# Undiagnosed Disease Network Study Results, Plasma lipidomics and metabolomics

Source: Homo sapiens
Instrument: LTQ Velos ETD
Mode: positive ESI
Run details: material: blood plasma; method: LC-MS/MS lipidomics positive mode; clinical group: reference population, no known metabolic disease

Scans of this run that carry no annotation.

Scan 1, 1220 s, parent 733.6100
m/z	norm. int.
184.029	10000
185.070	2917
715.675	1877
186.070	1023

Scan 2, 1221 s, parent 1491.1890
m/z	norm. int.
943.720	10000
760.656	6665
731.665	4902
774.692	842

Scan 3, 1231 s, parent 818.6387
m/z	norm. int.
760.693	10000
633.666	5615
184.132	3652
759.772	1305
677.425	710
552.538	703

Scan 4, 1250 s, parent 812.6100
m/z	norm. int.
184.027	10000
752.635	3870
185.049	1010
751.708	743
753.685	483
628.682	421

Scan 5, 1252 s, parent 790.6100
m/z	norm. int.
184.074	10000
185.077	3848
186.078	3696
187.082	757
125.000	337

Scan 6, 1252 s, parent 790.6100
m/z	norm. int.
184.028	10000
185.027	4302
186.040	3208
187.079	660

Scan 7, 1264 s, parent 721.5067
m/z	norm. int.
184.067	10000
597.633	1494
185.050	1398
703.562	851
575.622	833
186.111	716
704.532	404
663.508	396
580.721	390

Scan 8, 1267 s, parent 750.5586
m/z	norm. int.
184.052	10000
625.568	5239
626.552	3628
364.302	2439
185.057	2084
663.541	1208
390.384	1018
732.554	853
651.646	834
392.336	653
387.236	475
707.599	382
706.493	334

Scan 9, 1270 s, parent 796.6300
m/z	norm. int.
184.085	10000
737.594	4124
655.652	3101
654.727	732
613.608	642
738.620	427

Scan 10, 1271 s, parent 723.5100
m/z	norm. int.
625.650	10000
723.509	3574
664.484	2859
599.656	2020
705.667	1393
663.572	1326
603.574	1075
598.631	880
706.615	839
704.725	739
184.086	668
185.146	363
662.605	311
593.404	301

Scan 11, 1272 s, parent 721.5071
m/z	norm. int.
184.074	10000
185.077	2625
186.078	1699

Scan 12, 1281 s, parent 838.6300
m/z	norm. int.
184.070	10000
778.605	1639
185.063	1606
779.609	1162
186.125	395
777.619	327

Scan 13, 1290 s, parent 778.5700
m/z	norm. int.
393.343	10000
392.337	8018
390.341	6841
760.693	4756
394.336	3955
386.329	3049
389.440	2542
759.739	2251
385.332	2054
387.335	1584
637.708	696
653.641	679
748.528	405
749.233	339

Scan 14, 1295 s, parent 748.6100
m/z	norm. int.
184.026	10000
185.043	2371
186.057	654

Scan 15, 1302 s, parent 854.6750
m/z	norm. int.
796.636	10000
795.688	9330
492.336	5208
794.580	4881
837.681	4580
836.614	4180
279.126	3702
824.996	2427
490.536	2099
769.621	1680
818.681	1616
518.405	1524
822.853	1427
819.700	1402
671.520	1353
520.444	1303
280.251	1263
810.815	1197

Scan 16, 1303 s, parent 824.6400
m/z	norm. int.
184.030	10000
765.623	3499
185.081	2307
764.641	2178
186.021	687
781.700	535
682.210	391
641.585	360
640.592	335

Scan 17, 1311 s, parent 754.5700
m/z	norm. int.
393.273	10000
392.319	7153
394.271	5732
736.587	4031
362.265	2499
361.272	1443
363.267	1433
735.627	883
754.566	333

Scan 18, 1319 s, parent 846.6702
m/z	norm. int.
788.675	10000
661.637	3596
787.640	1204
184.047	1094

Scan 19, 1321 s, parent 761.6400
m/z	norm. int.
184.070	10000
185.056	2681
743.844	1804
186.036	927
742.649	408

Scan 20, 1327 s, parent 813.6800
m/z	norm. int.
184.040	10000
794.698	2079
185.021	1676
753.582	742
795.698	643

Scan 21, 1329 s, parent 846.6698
m/z	norm. int.
184.074	10000
787.560	2527
146.982	1842
663.568	1763
641.588	1464
661.616	657
650.571	532
771.422	409
383.402	395
549.528	373
237.903	359
629.026	357
302.860	355
550.966	355
180.923	345
596.089	337
102.859	329
292.751	329

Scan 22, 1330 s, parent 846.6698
m/z	norm. int.
787.708	10000
661.733	5996
788.809	5693
816.392	1089
837.424	684
807.857	660
786.773	519
530.500	500
531.499	470
829.601	404
184.152	398
704.025	351
811.764	343
663.665	314
833.990	308

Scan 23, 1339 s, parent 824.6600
m/z	norm. int.
184.083	10000
765.671	6606
764.672	3367
794.928	1082
641.665	534
185.064	338

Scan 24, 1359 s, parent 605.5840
m/z	norm. int.
588.578	10000
570.616	5972
299.278	5723
346.362	4585
569.625	443
586.801	396
300.236	318

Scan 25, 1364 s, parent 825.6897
m/z	norm. int.
184.034	10000
807.715	2031
766.663	1461
765.659	723

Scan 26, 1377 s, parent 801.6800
m/z	norm. int.
184.042	10000
185.023	1159
782.725	1117
783.723	484

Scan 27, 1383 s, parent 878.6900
m/z	norm. int.
184.097	10000
185.091	2113
186.090	471
819.779	355
818.624	310
591.638	302

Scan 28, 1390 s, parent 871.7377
m/z	norm. int.
812.634	10000
813.725	8036
688.619	4196
853.853	2172
689.605	756
854.781	727
686.965	619
555.139	605
828.924	557
852.725	497
727.617	460
858.321	446
811.272	444
628.604	367
633.559	365
825.753	361
677.928	334
855.758	303

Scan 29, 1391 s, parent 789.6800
m/z	norm. int.
184.125	10000
770.757	1722
185.063	1643
771.781	755

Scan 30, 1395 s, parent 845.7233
m/z	norm. int.
184.074	10000
612.610	1569
521.830	1456
521.331	1305
613.612	1149
104.107	1079
185.077	883
520.832	873
630.621	587
491.793	556
522.326	491
638.627	409
264.269	398
638.399	387
492.291	382
491.296	379
492.792	367
369.980	366

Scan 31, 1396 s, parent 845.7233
m/z	norm. int.
836.511	10000
837.346	3784
816.503	3484
630.735	3369
531.066	2260
530.134	2045
827.779	1764
815.628	1613
631.688	1519
806.896	1210
184.126	826
543.671	650
521.137	622
521.928	558
754.205	522
656.748	482
786.724	430
807.786	413

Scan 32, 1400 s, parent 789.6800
m/z	norm. int.
184.050	10000
185.038	1633
770.741	1298
771.755	1227
789.671	487
186.066	422

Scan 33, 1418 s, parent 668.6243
m/z	norm. int.
283.264	10000
311.295	9771
312.299	1289
284.267	1100

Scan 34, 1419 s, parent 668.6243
m/z	norm. int.
311.316	10000
283.297	8759

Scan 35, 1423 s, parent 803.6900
m/z	norm. int.
184.050	10000
784.708	1659
185.027	1624
785.729	698

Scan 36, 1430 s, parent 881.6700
m/z	norm. int.
184.074	10000
279.147	4243
185.077	2135
186.078	1127
104.107	486
166.063	438
125.000	430

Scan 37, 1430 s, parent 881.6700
m/z	norm. int.
279.082	10000
184.050	8745
185.039	2346
823.716	2180
186.042	1035
822.656	510
821.632	315

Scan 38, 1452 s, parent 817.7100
m/z	norm. int.
184.031	10000
799.747	2754
185.057	2632
186.068	1073

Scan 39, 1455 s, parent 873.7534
m/z	norm. int.
855.808	10000
690.271	6158
856.670	4882
837.843	4373
815.673	3864
854.852	3285
814.627	3276
635.454	2837
844.102	2781
599.509	1776
838.843	1292
813.772	1274
615.500	1146
844.941	1112
600.587	1105
864.395	1099
865.238	1076
722.064	820

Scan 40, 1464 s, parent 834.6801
m/z	norm. int.
834.682	10000
835.013	85
834.939	81
835.086	79
835.160	75
834.357	61
834.284	61
834.211	55
834.430	50

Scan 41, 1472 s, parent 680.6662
m/z	norm. int.
662.654	10000
663.502	3624
622.647	1952
644.678	1133
311.357	885
620.540	820
624.521	780
671.688	686
297.220	546
422.419	525
325.340	498
309.320	483
604.719	481
645.546	455
595.646	432
621.321	412
593.543	364
636.618	343

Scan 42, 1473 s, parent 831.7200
m/z	norm. int.
184.028	10000
813.727	3281
185.060	2220
186.042	783
771.584	526

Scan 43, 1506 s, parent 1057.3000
m/z	norm. int.
355.071	10000
221.085	9204
356.072	7124
281.052	6807
357.069	6069
149.045	6035
299.063	4998
225.044	4380
341.019	3630
300.063	3242
282.052	3206
239.096	3037
359.029	2798
222.085	2566
283.049	2561
415.037	2500
342.019	2401
417.036	2388

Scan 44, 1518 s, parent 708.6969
m/z	norm. int.
650.719	10000
690.611	5205
632.716	5129
663.555	2972
691.633	2278
648.448	686
649.503	612
673.580	518
662.770	409
652.293	388
581.526	360
521.426	339
309.280	323
578.428	301

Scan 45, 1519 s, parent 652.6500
m/z	norm. int.
311.295	10000
297.279	9521
634.653	2939
286.274	1613
283.265	1458
133.086	1121
298.311	789
264.269	768
325.311	677
265.275	646
268.266	542
325.278	516
122.081	480
282.279	444
354.827	436
124.118	424
269.221	406
464.787	405

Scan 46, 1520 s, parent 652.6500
m/z	norm. int.
634.679	10000
652.657	6196
635.512	2061
297.264	1538
311.304	1349
616.635	416
283.248	347
286.290	313

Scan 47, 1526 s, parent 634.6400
m/z	norm. int.
265.272	10000
264.269	7716
616.638	2698
266.275	2496
283.283	2202
282.280	1843
368.390	1230
253.273	1063
252.269	845
284.291	651
615.626	322

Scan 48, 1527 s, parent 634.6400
m/z	norm. int.
616.748	10000
265.324	2705
266.327	1504
615.854	1356
604.755	1024
617.560	857

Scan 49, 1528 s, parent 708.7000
m/z	norm. int.
690.886	10000
663.600	7036
691.665	3600
650.604	2112
673.605	1809
648.581	1673
690.185	1341
649.544	1202
651.504	1190
311.293	972
672.494	849
595.458	815
632.608	795
623.517	775
621.439	769
665.686	734
664.701	726
579.536	689

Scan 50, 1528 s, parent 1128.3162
m/z	norm. int.
221.085	10000
355.071	9116
149.045	8320
281.052	7065
225.043	6235
299.062	6216
341.019	5894
359.029	5864
285.010	4556
356.071	4175
239.095	2869
360.029	2639
342.019	2610
415.037	2183
222.085	2114
400.985	1997
282.053	1948
300.062	1802

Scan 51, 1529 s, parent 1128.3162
m/z	norm. int.
355.071	10000
221.085	9575
281.052	8086
341.019	7480
299.062	7017
225.043	6968
149.045	6748
359.029	6504
285.010	4585
239.095	3298
415.038	2930
400.986	2266
429.089	2190
267.000	2015
344.977	1852
147.066	1689
207.033	1550
326.967	917

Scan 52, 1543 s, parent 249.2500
m/z	norm. int.
132.129	10000
118.134	2610
231.137	1226

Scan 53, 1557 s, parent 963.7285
m/z	norm. int.
655.586	10000
945.931	2365
291.246	2317
347.317	1476
946.945	396
656.197	324
945.325	316

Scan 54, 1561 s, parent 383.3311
m/z	norm. int.
383.336	10000
365.267	1080
327.104	345
323.208	284
253.047	199
247.205	137
157.092	118
295.157	117
163.181	100
347.182	95
271.224	94
309.121	80
123.129	77
325.240	77
239.170	76
366.250	69
211.246	69
337.298	66

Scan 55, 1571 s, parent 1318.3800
m/z	norm. int.
1301.224	10000
1300.110	6485
1258.052	3403
1274.697	2699
1197.917	2645
1282.602	2385
1233.290	2181
771.679	1799
1242.545	1769
1143.877	1690
1260.161	1650
852.619	1622
1240.883	1606
857.858	1476
689.179	1411
718.744	1265
949.614	1251
1162.278	1245

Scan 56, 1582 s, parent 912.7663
m/z	norm. int.
601.541	10000
895.725	7866
877.756	660
613.492	480
599.566	345
603.511	319

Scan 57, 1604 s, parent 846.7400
m/z	norm. int.
829.828	10000
575.555	4351
574.580	3855
548.557	3347
549.554	3196
829.025	2086
547.557	1887
601.585	1418
811.827	1025
573.604	1017
600.600	996
546.594	810
603.575	647
602.608	464
590.676	391
599.702	319

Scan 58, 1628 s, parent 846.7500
m/z	norm. int.
575.680	10000
547.642	7881
829.873	2725
576.465	2208
548.509	1493
830.832	718
603.641	352

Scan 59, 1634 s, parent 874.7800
m/z	norm. int.
857.842	10000
602.641	8062
574.617	7925
856.910	7471
575.589	6562
576.566	6211
603.611	4910
577.547	3738
601.670	3201
573.657	3083
839.936	1160
838.882	844
600.680	343

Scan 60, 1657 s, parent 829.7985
m/z	norm. int.
570.549	10000
523.473	3696
225.222	769
272.296	619
109.102	450
95.085	412
123.117	303

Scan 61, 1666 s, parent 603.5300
m/z	norm. int.
265.295	10000
320.337	6280
319.332	5097
546.620	4617
528.614	4410
339.371	3452
321.364	3140
266.326	3132
264.326	2652
529.583	2482
340.387	1811
547.563	1647
510.583	1521
245.282	1426
584.624	1390
246.310	1344
135.179	1288
322.353	1044

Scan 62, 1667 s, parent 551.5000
m/z	norm. int.
239.264	10000
221.274	1389
137.144	981
495.279	815
237.297	678
266.298	672
313.259	659
413.403	593
125.115	528
265.313	507

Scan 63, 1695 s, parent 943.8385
m/z	norm. int.
925.996	10000
926.943	4646
925.022	1835
644.735	1376
646.726	1106
593.747	1055
643.672	977
604.659	931
642.811	901
908.079	796
909.056	688
577.784	651
645.740	627
660.465	602
661.622	600
620.703	550
601.479	546
602.755	480

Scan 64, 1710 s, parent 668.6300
m/z	norm. int.
311.295	10000
283.264	8867
650.644	1177
344.189	553
526.591	507
553.390	499
282.194	493
147.002	416
551.480	402

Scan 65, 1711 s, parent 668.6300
m/z	norm. int.
370.337	10000
371.334	8423
311.259	5850
369.356	5430
283.301	4180
650.584	2722
651.598	1300
312.275	334
487.416	304

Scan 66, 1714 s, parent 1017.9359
m/z	norm. int.
369.334	10000
649.620	5874
647.632	2759
493.466	947
565.528	761
729.647	449
737.724	376
243.160	303

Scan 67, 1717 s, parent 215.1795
m/z	norm. int.
159.135	10000
187.162	8120
133.061	7930
119.081	5195
173.153	4797
145.140	4155
121.127	3616
105.086	2781
135.101	2201
107.141	1732
81.002	1370
131.160	1083

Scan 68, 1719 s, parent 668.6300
m/z	norm. int.
311.295	10000
283.264	9473
668.621	7378
650.647	1163
587.082	648
510.933	621
190.953	615
596.472	589
511.484	588
551.591	558
104.895	554
154.868	541
357.420	535
514.497	505
228.863	503

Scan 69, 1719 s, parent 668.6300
m/z	norm. int.
370.417	10000
371.380	6470
283.309	5000
311.320	4426
369.437	4126
650.615	2412
651.508	1682
313.370	396
396.985	377
659.857	317

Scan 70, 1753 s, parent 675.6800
m/z	norm. int.
306.239	10000
305.234	8111
307.245	4009
658.502	773
657.627	737
369.417	383
371.267	331
370.359	328

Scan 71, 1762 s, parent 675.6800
m/z	norm. int.
306.246	10000
305.276	9292
307.227	2701
370.340	413

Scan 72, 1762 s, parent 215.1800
m/z	norm. int.
159.119	10000
133.071	7402
187.239	6602
145.127	5732
119.100	5513
173.111	5303
121.163	2620
135.135	1969
131.162	1709
107.148	1592
147.163	1534
197.145	759
123.153	617

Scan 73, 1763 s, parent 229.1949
m/z	norm. int.
147.146	10000
173.226	9779
133.092	7320
135.141	5684
187.113	5277
159.129	5231
121.127	4002
119.046	3100
211.154	1576
145.175	1570
149.068	1437
81.100	1261
109.143	1245
169.077	501
131.115	355
199.057	353
193.129	331

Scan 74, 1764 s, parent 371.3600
m/z	norm. int.
244.200	10000
245.256	6015
258.226	5596
288.264	4866
259.280	4717
260.260	4587
234.234	4520
204.196	4343
274.301	4152
289.300	4131
148.120	4027
162.143	3888
216.172	3799
135.104	3614
190.167	3435
161.170	3422
243.231	3413
149.141	3152
